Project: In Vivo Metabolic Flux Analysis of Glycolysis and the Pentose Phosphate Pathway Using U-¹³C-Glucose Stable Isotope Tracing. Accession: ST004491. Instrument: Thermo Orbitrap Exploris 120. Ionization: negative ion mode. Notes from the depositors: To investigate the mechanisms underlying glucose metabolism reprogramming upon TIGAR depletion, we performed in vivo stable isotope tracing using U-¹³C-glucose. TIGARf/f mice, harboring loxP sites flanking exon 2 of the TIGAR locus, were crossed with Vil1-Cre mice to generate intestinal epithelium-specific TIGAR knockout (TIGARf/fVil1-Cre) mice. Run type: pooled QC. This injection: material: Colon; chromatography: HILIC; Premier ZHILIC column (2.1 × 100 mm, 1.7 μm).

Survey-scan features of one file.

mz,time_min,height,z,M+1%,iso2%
153.8686,3.37,9.7e5,-,-,-
258.8369,3.37,3.1e5,-,-,-
294.7084,3.37,2.9e5,-,-,-
201.8020,3.37,2.7e5,-,-,-
174.8291,3.38,1.2e6,-,-,-
181.0718,3.38,4.1e5,-,-,-
232.8017,3.38,3.3e5,-,-,-
227.9998,3.38,3.2e5,-,-,-
132.9002,3.38,1.5e6,-,-,-
165.8322,3.38,4.2e5,-,-,-
189.8614,3.38,3.5e5,-,-,-
174.8270,3.39,6.2e5,1,19,63
257.8192,3.39,6.1e5,-,-,-
221.8424,3.39,3.1e5,-,-,-
351.8764,3.39,2.8e5,-,-,-
160.9355,3.39,2.7e5,-,-,-
236.8043,3.39,2.6e5,-,-,-
180.8595,3.39,2.1e6,-,-,-
178.8588,3.39,1.7e6,-,-,-
129.0194,3.39,1.5e6,-,-,-
203.0866,3.39,1.2e6,-,-,-
174.8609,3.39,1.2e6,-,-,-
148.8638,3.39,1.2e6,-,-,-
179.8601,3.39,9.1e5,-,-,-
182.8616,3.39,8.7e5,-,-,-
176.8592,3.39,7.7e5,-,-,-
208.9858,3.39,6.9e5,-,-,-
182.8566,3.39,6.7e5,-,-,-
201.0709,3.39,5.3e5,-,-,-
111.0088,3.39,5.2e5,-,-,-
165.8331,3.39,5.1e5,-,-,-
256.7670,3.39,4.4e5,-,-,-
236.7994,3.39,4.3e5,-,-,-
255.8221,3.39,4.2e5,-,-,-
234.7987,3.39,3.7e5,-,-,-
228.8037,3.39,3.5e5,-,-,-
216.8538,3.39,3.4e5,-,-,-
262.7840,3.39,3.4e5,-,-,-
230.8012,3.39,3.2e5,-,-,-
177.9032,3.39,3.0e5,-,-,-
181.8572,3.39,2.8e5,-,-,-
278.7580,3.39,2.6e5,-,-,-
217.0484,3.39,2.5e6,1,8,33
92.9280,3.39,2.4e6,-,-,-
202.0788,3.39,2.3e6,1,16,-
194.9058,3.39,2.2e6,-,-,-
94.9250,3.39,1.8e6,-,-,-
360.0714,3.39,1.5e6,1,18,-
116.9286,3.39,1.5e6,-,-,-
191.0197,3.39,1.2e6,1,9,-
181.0718,3.39,6.9e5,-,-,-
165.8328,3.39,6.2e5,-,-,-
112.9880,3.39,4.3e5,-,-,-
231.8028,3.39,3.7e5,-,-,-
209.0667,3.39,3.6e5,-,-,-
96.9221,3.39,3.6e5,-,-,-
110.8990,3.39,3.5e5,-,-,-
195.9058,3.39,3.2e5,-,-,-
233.7998,3.39,3.0e5,-,-,-
178.8563,3.39,2.7e5,-,-,-
210.9829,3.39,2.5e5,-,-,-
254.0340,3.40,7.4e5,-,-,-
234.8023,3.40,5.4e5,-,-,-
159.8451,3.40,3.7e5,-,-,-
354.8761,3.40,3.4e5,-,-,-
285.0455,3.40,3.7e5,-,-,-
176.8593,3.41,8.3e5,-,-,-
180.8559,3.41,6.0e5,-,-,-
300.0395,3.41,4.5e5,-,-,-
258.1095,3.41,3.4e5,-,-,-
173.0091,3.41,2.0e6,-,-,-
94.9251,3.41,1.7e6,-,-,-
142.9986,3.41,1.5e6,-,-,-
132.9002,3.41,1.5e6,-,-,-
179.8571,3.41,4.9e5,-,-,-
184.8586,3.41,4.0e5,-,-,-
245.0433,3.41,3.9e5,-,-,-
177.8600,3.42,1.5e6,-,-,-
128.8922,3.42,6.5e5,-,-,-
71.0138,3.42,5.3e5,-,-,-
112.9880,3.42,4.2e5,-,-,-
283.0298,3.42,3.5e5,-,-,-
244.0957,3.42,2.8e5,-,-,-
210.9315,3.42,2.7e5,-,-,-
87.0087,3.42,4.4e5,-,-,-
165.8329,3.43,3.4e5,-,-,-
158.9391,3.43,1.4e6,-,-,-
129.0194,3.43,1.4e6,-,-,-
194.9058,3.43,1.2e6,-,-,-
276.9316,3.43,1.0e6,-,-,-
148.8638,3.43,1.0e6,-,-,-
350.1092,3.43,8.5e5,-,-,-
161.8422,3.43,3.0e5,-,-,-
160.8420,3.44,1.0e6,-,-,-
167.0210,3.44,8.1e5,-,-,-
162.8392,3.44,7.4e5,-,-,-
232.9247,3.44,3.8e5,-,-,-
199.0724,3.44,3.1e5,-,-,-
140.9759,3.44,2.8e5,-,-,-
221.0529,3.44,2.8e5,-,-,-
176.8593,3.44,5.6e5,-,-,-
128.8921,3.44,5.7e5,-,-,-
159.9393,3.44,2.7e5,-,-,-
289.0696,3.44,2.6e5,-,-,-
144.8700,3.45,1.7e6,-,-,-
158.9391,3.46,1.2e6,-,-,-
178.0720,3.46,4.4e5,-,-,-
101.0244,3.46,3.9e5,-,-,-
116.9286,3.46,1.1e6,-,-,-
99.9258,3.46,7.5e5,-,-,-
323.1177,3.46,3.4e5,-,-,-
78.9590,3.46,3.0e5,-,-,-
72.9431,3.47,2.6e5,-,-,-
322.1144,3.48,2.1e6,-,-,-
838.0060,3.48,3.3e5,-,-,-
80.9652,3.49,2.5e6,-,-,-
82.9541,3.50,5.5e5,-,-,-
142.9729,3.50,3.1e5,-,-,-
148.8638,3.50,7.5e5,-,-,-
274.1119,3.50,2.8e5,-,-,-
198.9543,3.51,1.1e6,-,-,-
258.9211,3.51,5.0e5,-,-,-
176.8593,3.51,6.4e5,-,-,-
96.9696,3.51,3.8e5,-,-,-
92.9282,3.52,1.6e6,-,-,-
149.0456,3.52,9.2e5,-,-,-
130.8892,3.52,6.4e5,-,-,-
163.8356,3.52,3.7e5,-,-,-
70.9461,3.52,2.8e5,-,-,-
239.0772,3.52,2.0e6,-,-,-
158.9391,3.52,1.1e6,-,-,-
361.0907,3.52,8.4e5,1,14,37
312.9083,3.52,3.5e5,-,-,-
275.9353,3.53,2.8e5,-,-,-
119.0350,3.53,2.8e5,-,-,-
129.0194,3.53,1.5e6,-,-,-
163.8433,3.53,9.4e5,-,-,-
165.8410,3.53,5.1e5,-,-,-
163.8457,3.53,4.2e5,-,-,-
194.9058,3.53,1.8e6,-,-,-
142.9986,3.53,1.4e6,-,-,-
99.0088,3.53,1.4e6,-,-,-
116.9286,3.53,1.4e6,-,-,-
116.0353,3.53,1.3e6,-,-,-
148.8639,3.53,1.2e6,-,-,-
174.8609,3.53,1.2e6,-,-,-
128.8922,3.53,5.5e5,-,-,-
108.9020,3.53,4.3e5,-,-,-
85.0295,3.53,4.1e5,-,-,-
112.9880,3.53,3.6e5,-,-,-
94.9251,3.54,2.3e6,-,-,-
302.0551,3.54,2.1e6,-,-,-
170.8294,3.54,1.6e6,1,13,-
228.9934,3.54,1.3e6,1,8,-
165.8326,3.54,5.0e5,-,-,-
163.8358,3.54,5.0e5,-,-,-
195.9058,3.54,3.5e5,-,-,-
110.8990,3.54,3.1e5,-,-,-
144.8697,3.54,2.5e6,-,-,-
257.8192,3.54,4.8e5,-,-,-
219.8454,3.54,4.2e5,-,-,-
96.9221,3.54,4.0e5,-,-,-
98.9491,3.54,4.0e5,-,-,-
231.8028,3.54,3.9e5,-,-,-
256.7671,3.54,3.8e5,-,-,-
230.8010,3.54,3.7e5,-,-,-
216.8538,3.54,3.6e5,-,-,-
359.1248,3.54,3.2e5,-,-,-
138.8901,3.54,3.1e5,-,-,-
351.8764,3.54,3.1e5,-,-,-
348.8772,3.54,2.7e5,-,-,-
264.7811,3.54,2.6e5,-,-,-
240.0806,3.54,2.6e5,-,-,-
168.8362,3.55,2.4e6,-,-,-
217.0030,3.55,2.1e6,-,-,-
132.9002,3.55,1.4e6,-,-,-
137.8919,3.55,1.1e6,-,-,-
153.8686,3.55,7.7e5,-,-,-
354.8762,3.55,6.8e5,-,-,-
236.7994,3.55,5.6e5,-,-,-
234.8024,3.55,5.2e5,-,-,-
155.8656,3.55,5.2e5,-,-,-
234.7986,3.55,4.5e5,-,-,-
174.8271,3.55,4.3e5,-,-,-
350.8753,3.55,3.9e5,-,-,-
163.8363,3.55,3.7e5,-,-,-
352.8751,3.55,3.1e5,-,-,-
233.7998,3.55,3.1e5,-,-,-
262.7839,3.55,3.0e5,-,-,-
232.8018,3.55,3.0e5,-,-,-
226.0124,3.55,2.9e5,-,-,-
228.8037,3.55,2.8e5,-,-,-
227.9998,3.55,2.7e5,-,-,-
210.8423,3.55,2.7e5,-,-,-
189.8614,3.55,2.6e5,-,-,-
174.8291,3.55,7.9e5,-,-,-
74.0247,3.55,7.2e5,-,-,-
402.1172,3.55,3.7e5,-,-,-
294.7085,3.55,3.7e5,-,-,-
201.8020,3.55,3.5e5,-,-,-
292.7121,3.55,3.4e5,-,-,-
176.8261,3.55,2.8e5,-,-,-
141.0169,3.56,7.7e5,-,-,-
85.0043,3.57,3.8e5,-,-,-
135.8949,3.57,1.1e6,-,-,-
102.0560,3.57,4.8e5,1,7,-
255.8221,3.58,3.4e5,-,-,-
170.8332,3.58,2.4e6,1,7,-
190.8592,3.58,3.9e5,-,-,-
102.0560,3.58,5.8e5,1,6,-
144.8664,3.58,4.2e5,-,-,-
187.8847,3.58,3.2e5,-,-,-
146.8635,3.58,2.7e5,-,-,-
92.9280,3.59,5.2e5,-,-,-
230.9269,3.59,4.1e5,-,-,-
192.9586,3.59,3.8e5,1,7,34
234.9758,3.60,2.0e6,-,-,-
191.9838,3.60,3.5e5,-,-,-
232.9240,3.60,2.7e5,-,-,-
99.0088,3.60,5.9e5,-,-,-
189.8818,3.60,2.5e5,-,-,-
92.9280,3.61,6.3e5,-,-,-
194.9058,3.61,5.7e5,-,-,-
116.9286,3.61,1.6e6,-,-,-
211.9292,3.62,4.6e5,-,-,-
98.9490,3.62,2.9e5,-,-,-
236.9713,3.63,8.5e5,-,-,-
116.9725,3.63,4.2e5,-,-,-
149.0455,3.63,3.3e5,1,8,-
191.9838,3.63,3.3e5,-,-,-
98.9491,3.64,2.7e5,-,-,-
239.0772,3.64,6.6e5,-,-,-
156.9908,3.64,2.9e5,-,-,-
234.9758,3.65,2.2e6,1,6,-
142.9986,3.65,1.1e6,1,6,-
208.9858,3.65,3.4e5,1,7,-
215.0328,3.65,1.2e6,-,-,-
129.0194,3.65,7.4e5,1,7,-
110.9853,3.65,5.9e5,-,-,-
217.0298,3.65,3.7e5,1,10,-
187.0724,3.65,3.2e5,1,13,-
300.0395,3.65,3.0e5,-,-,-
167.0132,3.65,2.9e5,-,-,-
154.9474,3.65,2.9e5,-,-,-
119.0350,3.66,4.2e5,-,-,-
75.0088,3.66,3.2e5,-,-,-
112.9856,3.66,3.0e5,-,-,-
212.0234,3.66,2.8e5,-,-,-
179.0561,3.66,5.6e5,1,8,-
85.0043,3.66,4.0e5,-,-,-
441.2031,3.66,3.9e5,1,25,-
158.9889,3.66,3.3e5,-,-,-
208.1190,3.67,1.2e6,1,8,-
113.0244,3.67,5.2e5,1,7,-
101.0244,3.67,4.6e5,1,7,-
204.1241,3.67,4.1e5,-,-,-
85.0295,3.67,3.8e5,1,8,-
221.0307,3.67,2.9e5,-,-,-
396.2180,3.67,2.7e5,1,29,-
510.1828,3.67,2.6e5,1,24,-
141.0169,3.67,1.9e6,1,5,-
158.9949,3.67,2.6e5,-,-,-
132.9464,3.69,3.8e5,-,-,-
529.9045,3.69,7.4e5,-,-,-
408.9113,3.70,3.9e5,-,-,-
431.9275,3.70,7.6e5,-,-,-
142.9752,3.70,6.4e5,-,-,-
82.7619,3.70,5.9e5,-,-,-
328.9005,3.71,3.4e5,-,-,-
748.8488,3.71,1.7e6,-,-,-
944.8033,3.71,8.1e5,1,26,21
786.7861,3.71,5.2e5,-,-,-
201.0710,3.71,4.8e5,-,-,-
139.9756,3.71,2.6e5,-,-,-
650.8715,3.72,2.1e6,-,-,-
1038.7833,3.72,1.7e6,1,33,84
71.8755,3.72,1.3e6,-,-,-
72.0975,3.72,5.7e5,-,-,-
980.7414,3.72,4.6e5,-,-,-
93.6484,3.72,3.7e5,-,-,-
82.9840,3.72,3.7e5,-,-,-
528.9067,3.72,3.0e5,-,-,-
750.8488,3.72,2.8e5,-,-,-
552.8944,3.72,1.2e6,-,-,-
310.9344,3.72,4.2e5,-,-,-
1041.7843,3.72,3.2e5,-,-,-
846.8262,3.72,1.3e6,1,25,16
454.9175,3.72,1.3e6,1,16,-
356.9411,3.72,1.2e6,1,9,-
158.9950,3.72,9.9e5,-,-,-
82.7619,3.72,7.3e5,-,-,-
338.9291,3.72,5.0e5,-,-,-
588.8340,3.73,5.3e5,-,-,-
651.8754,3.73,4.0e5,-,-,-
1042.7802,3.73,3.9e5,-,-,-
749.8528,3.73,3.8e5,-,-,-
257.9694,3.73,3.2e5,-,-,-
632.8600,3.73,2.8e5,-,-,-
203.0866,3.73,1.2e6,-,-,-
845.8313,3.73,1.0e6,-,-,-
436.9062,3.73,3.9e5,-,-,-
156.9874,3.74,6.3e5,-,-,-
506.8883,3.74,4.0e5,-,-,-
510.9339,3.74,3.1e5,-,-,-
604.8654,3.75,2.8e5,-,-,-
156.9943,3.75,1.1e6,-,-,-
982.7402,3.75,4.1e5,-,-,-
332.9528,3.75,2.9e5,-,-,-
156.9957,3.76,5.0e5,-,-,-
688.8089,3.76,4.5e5,-,-,-
882.7649,3.76,6.6e5,-,-,-
333.9507,3.77,4.3e5,-,-,-
532.9249,3.77,3.7e5,-,-,-
314.9801,3.77,2.6e5,-,-,-
884.7631,3.78,4.2e5,-,-,-
630.9018,3.78,3.4e5,-,-,-
784.7880,3.79,8.4e5,-,-,-
419.0638,3.79,3.5e5,1,22,-
336.9710,3.80,8.2e5,1,11,-
195.0445,3.80,3.9e5,-,-,-
238.9939,3.81,4.5e5,-,-,-
141.0169,3.81,2.2e6,-,-,-
434.9479,3.81,5.9e5,-,-,-
205.0717,3.81,5.1e5,1,10,-
686.8110,3.81,8.1e5,-,-,-
157.9942,3.83,7.1e5,-,-,-
115.0513,3.84,2.6e5,-,-,-
168.9893,3.85,3.7e5,-,-,-
102.0560,3.85,4.3e5,1,7,-
129.0193,3.85,2.9e5,-,-,-
221.0307,3.86,5.1e5,1,7,-
211.0823,3.87,3.7e5,1,8,-
396.2180,3.87,3.4e5,-,-,-
201.1245,3.88,9.1e5,1,11,-
217.0030,3.88,2.0e6,-,-,-
208.1190,3.88,2.0e6,1,10,-
242.0435,3.88,1.1e6,1,9,-
119.0170,3.88,3.5e5,1,8,-
173.0568,3.89,7.4e5,1,9,-
441.2031,3.90,4.3e5,-,-,-
164.0928,3.90,2.6e5,-,-,-
217.0030,3.90,2.1e6,-,-,-
166.0292,3.91,1.8e6,1,4,6
124.0074,3.91,3.9e5,-,-,-
87.0087,3.91,4.1e5,-,-,-
191.0197,3.91,2.6e5,-,-,-
204.1241,3.92,5.0e5,-,-,-
98.9491,3.92,2.6e5,-,-,-
105.0193,3.92,1.4e6,-,-,-
154.9474,3.93,3.3e5,-,-,-
172.9579,3.93,2.5e5,-,-,-
350.1092,3.93,1.1e6,-,-,-
116.9286,3.93,3.2e5,-,-,-
129.0194,3.94,1.2e6,-,-,-
75.0087,3.94,5.3e5,-,-,-
87.0087,3.94,4.9e5,-,-,-
173.0091,3.94,4.7e5,-,-,-
300.0395,3.95,1.2e6,1,11,-
236.9713,3.95,8.2e5,-,-,-
99.0087,3.95,4.9e5,-,-,-
199.0013,3.95,2.9e5,-,-,-
217.0030,3.95,2.2e6,-,-,-
87.0087,3.95,4.8e5,-,-,-
146.0823,3.96,1.7e6,1,8,-
220.1190,3.96,6.0e5,1,9,-
99.0087,3.96,6.0e5,-,-,-
178.0721,3.96,2.6e5,-,-,-
142.9986,3.97,1.4e6,1,6,-
173.0092,3.97,8.5e5,-,-,-
168.9894,3.97,4.0e5,-,-,-
191.9838,3.97,3.1e5,-,-,-
85.0043,3.97,2.9e5,-,-,-
75.0087,3.98,1.0e6,-,-,-
124.0152,3.98,9.1e5,-,-,-
180.0595,3.98,2.3e6,1,9,-
130.0510,3.98,1.6e6,1,6,-
99.0087,3.98,6.9e5,-,-,-
116.9286,3.98,6.5e5,-,-,-
191.0197,3.98,4.5e5,-,-,-
126.0031,3.98,3.5e5,-,-,-
149.0455,3.98,3.1e5,-,-,-
145.0143,3.99,1.4e6,-,-,-
129.0194,3.99,1.1e6,-,-,-
141.0170,3.99,1.1e6,-,-,-
79.9573,3.99,6.8e5,-,-,-
179.0612,3.99,2.5e5,-,-,-
183.0666,3.99,1.0e6,1,3,-
135.0299,3.99,8.9e5,-,-,-
221.9844,3.99,5.7e5,-,-,-
116.9286,3.99,9.7e5,-,-,-
158.9391,3.99,5.7e5,-,-,-
173.0931,3.99,5.2e5,-,-,-
226.9964,3.99,3.8e5,-,-,-
194.9058,3.99,3.0e5,-,-,-
329.9916,3.99,2.6e5,-,-,-
79.9573,4.00,1.8e6,-,-,-
183.0663,4.00,1.2e6,1,12,-
612.9190,4.00,5.0e5,-,-,-
574.9634,4.00,7.1e5,-,-,-
449.9486,4.00,4.9e5,-,-,-
